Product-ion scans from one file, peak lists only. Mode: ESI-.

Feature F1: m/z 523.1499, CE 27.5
[116.9287,100.00]|[99.9259,9.60]|[116.9728,6.90]

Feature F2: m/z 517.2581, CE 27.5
[59.0139,100.00]|[175.7665,55.71]|[179.7119,54.79]|[503.9068,54.69]|[54.8346,49.61]|[119.7933,47.09]
[100.5638,44.70]|[76.1893,42.99]|[56.7130,39.99]

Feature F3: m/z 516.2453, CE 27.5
[61.9884,100.00]

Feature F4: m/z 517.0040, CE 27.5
[217.0032,100.00]|[59.0139,98.10]|[374.9925,46.41]|[174.9925,43.80]|[201.0258,15.80]|[359.0149,9.70]

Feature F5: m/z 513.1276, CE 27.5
[96.9601,100.00]|[78.9590,6.80]

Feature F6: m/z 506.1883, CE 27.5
[61.9884,100.00]

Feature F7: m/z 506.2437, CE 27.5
[61.9884,100.00]

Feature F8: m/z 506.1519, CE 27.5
[152.0356,100.00]|[122.0375,11.10]

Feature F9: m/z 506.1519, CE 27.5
[152.0354,100.00]|[122.0373,9.10]

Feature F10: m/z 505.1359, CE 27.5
[88.9880,100.00]|[60.9931,19.10]|[59.0139,4.00]

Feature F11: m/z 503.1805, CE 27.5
[96.9602,100.00]|[78.9591,4.40]

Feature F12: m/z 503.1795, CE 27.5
[96.9601,100.00]|[96.9693,14.70]|[78.9591,9.80]

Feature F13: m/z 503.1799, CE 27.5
[96.9601,100.00]|[78.9590,7.40]

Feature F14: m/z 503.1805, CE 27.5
[96.9601,100.00]|[161.0245,7.90]|[78.9590,6.00]

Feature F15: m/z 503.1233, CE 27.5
[116.9287,100.00]|[99.9258,7.70]

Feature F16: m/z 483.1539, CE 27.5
[96.9602,100.00]|[78.9592,5.00]

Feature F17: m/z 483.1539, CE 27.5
[96.9601,100.00]|[78.9591,6.70]

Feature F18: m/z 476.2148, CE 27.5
[61.9884,100.00]

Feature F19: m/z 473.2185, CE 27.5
[59.0139,100.00]|[157.1233,4.00]

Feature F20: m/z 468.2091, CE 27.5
[61.9883,100.00]|[59.0139,6.90]

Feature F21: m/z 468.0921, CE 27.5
[138.0198,100.00]|[108.0218,8.20]

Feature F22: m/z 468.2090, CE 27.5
[61.9884,100.00]|[59.0139,13.70]

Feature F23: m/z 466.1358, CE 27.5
[61.9883,100.00]

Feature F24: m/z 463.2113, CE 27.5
[78.9590,100.00]|[463.2111,35.69]|[96.9696,16.80]|[59.0139,12.00]|[259.0229,10.20]|[301.1586,5.60]

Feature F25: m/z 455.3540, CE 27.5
[455.3543,100.00]

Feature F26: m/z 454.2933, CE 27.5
[61.9884,100.00]

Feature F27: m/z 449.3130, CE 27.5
[255.2333,100.00]

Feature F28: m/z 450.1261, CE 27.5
[61.9884,100.00]|[59.0139,4.20]

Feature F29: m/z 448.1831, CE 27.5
[61.9884,100.00]

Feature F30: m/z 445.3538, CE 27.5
[59.0139,100.00]

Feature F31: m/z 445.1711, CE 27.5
[61.9884,100.00]

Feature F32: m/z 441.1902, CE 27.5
[441.1895,100.00]|[59.0139,51.51]|[119.0506,29.71]|[71.0141,28.00]|[270.2502,24.69]|[125.0237,23.00]
[96.9606,21.11]|[140.8146,19.70]

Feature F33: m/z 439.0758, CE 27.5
[96.9603,100.00]|[96.9697,46.90]|[78.9590,24.80]

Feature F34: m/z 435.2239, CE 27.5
[59.0139,100.00]

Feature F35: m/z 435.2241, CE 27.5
[59.0139,100.00]

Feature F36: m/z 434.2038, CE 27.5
[61.9884,100.00]|[59.0140,8.50]

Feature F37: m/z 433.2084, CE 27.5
[300.0279,100.00]|[271.0256,76.51]|[255.0301,31.30]|[165.0193,27.71]|[59.0154,21.90]|[301.0351,21.00]
[271.0614,18.51]|[243.0299,15.00]|[59.0120,14.60]|[151.0038,8.50]|[227.0715,4.40]|[227.0359,4.00]

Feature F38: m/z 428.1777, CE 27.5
[61.9883,100.00]

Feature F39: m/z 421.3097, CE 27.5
[252.3380,100.00]|[254.0171,99.22]|[171.7063,88.04]|[336.2717,87.65]|[157.0906,83.15]|[135.5910,81.93]
[83.1547,78.81]|[70.3086,76.71]|[75.2430,76.03]|[67.7367,75.63]|[64.3442,73.73]|[51.1234,73.58]
[52.2172,62.30]|[53.1955,60.01]

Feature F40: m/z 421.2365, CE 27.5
[163.1129,100.00]|[339.2332,48.51]

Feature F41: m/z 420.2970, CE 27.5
[61.9884,100.00]|[59.0139,15.70]|[61.0182,4.30]

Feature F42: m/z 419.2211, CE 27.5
[225.0559,100.00]|[253.0510,100.00]|[121.0295,48.77]|[59.0140,33.34]|[241.0509,29.08]|[61.9883,25.05]

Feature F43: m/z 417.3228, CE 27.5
[59.0139,100.00]

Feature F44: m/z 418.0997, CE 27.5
[61.9884,100.00]

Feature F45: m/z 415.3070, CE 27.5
[59.0138,100.00]

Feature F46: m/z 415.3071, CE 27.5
[59.0139,100.00]

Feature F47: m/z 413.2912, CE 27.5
[59.0139,100.00]

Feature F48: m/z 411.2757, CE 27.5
[59.0139,100.00]

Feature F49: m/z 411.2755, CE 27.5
[59.0139,100.00]

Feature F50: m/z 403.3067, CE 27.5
[201.5619,100.00]|[243.2614,93.26]|[63.4774,77.98]|[72.3038,77.44]|[92.1012,76.95]|[74.8556,74.85]
[56.7724,72.36]|[58.1319,64.16]

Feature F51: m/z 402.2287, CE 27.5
[61.9883,100.00]|[163.1131,8.70]|[339.2335,7.00]

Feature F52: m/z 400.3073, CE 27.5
[185.7315,100.00]|[119.0997,97.61]|[190.9168,95.61]|[94.6959,94.63]|[103.3528,90.14]|[100.6384,89.01]
[55.4184,86.62]|[58.3654,84.13]|[54.7352,83.94]|[55.8873,83.01]

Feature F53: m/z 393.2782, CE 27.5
[92.1075,100.00]|[59.0139,93.02]|[344.9324,90.38]|[346.7232,84.62]|[270.8040,83.01]|[266.7137,79.98]
[372.3036,79.79]|[91.8826,73.10]

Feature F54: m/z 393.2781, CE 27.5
[384.9724,100.00]|[239.9462,87.60]|[59.0139,86.72]|[61.0171,72.02]

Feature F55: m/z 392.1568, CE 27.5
[61.9884,100.00]

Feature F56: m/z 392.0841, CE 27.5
[61.9884,100.00]|[96.9602,9.80]

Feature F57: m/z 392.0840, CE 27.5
[61.9884,100.00]|[167.0349,6.00]

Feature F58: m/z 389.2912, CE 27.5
[59.0139,100.00]

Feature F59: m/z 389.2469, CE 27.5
[59.0139,100.00]|[155.0094,23.90]|[180.7941,23.90]|[377.4511,22.90]

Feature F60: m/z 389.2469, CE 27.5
[59.0139,100.00]|[252.3939,20.61]|[170.0611,18.90]|[140.4039,17.70]|[77.7639,17.60]|[93.2954,15.80]
[92.3830,15.00]|[72.6398,12.60]

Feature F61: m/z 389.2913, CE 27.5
[59.0139,100.00]

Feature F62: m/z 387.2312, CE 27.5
[59.0140,100.00]|[325.7296,23.71]|[187.7901,17.20]|[75.0839,15.91]

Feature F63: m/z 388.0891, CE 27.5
[61.9884,100.00]

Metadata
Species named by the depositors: Cercis glabra
Mass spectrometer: Q Exactive
Dataset: Reference metabolome of Cercis glabra, several tissues, redundant spectra removed
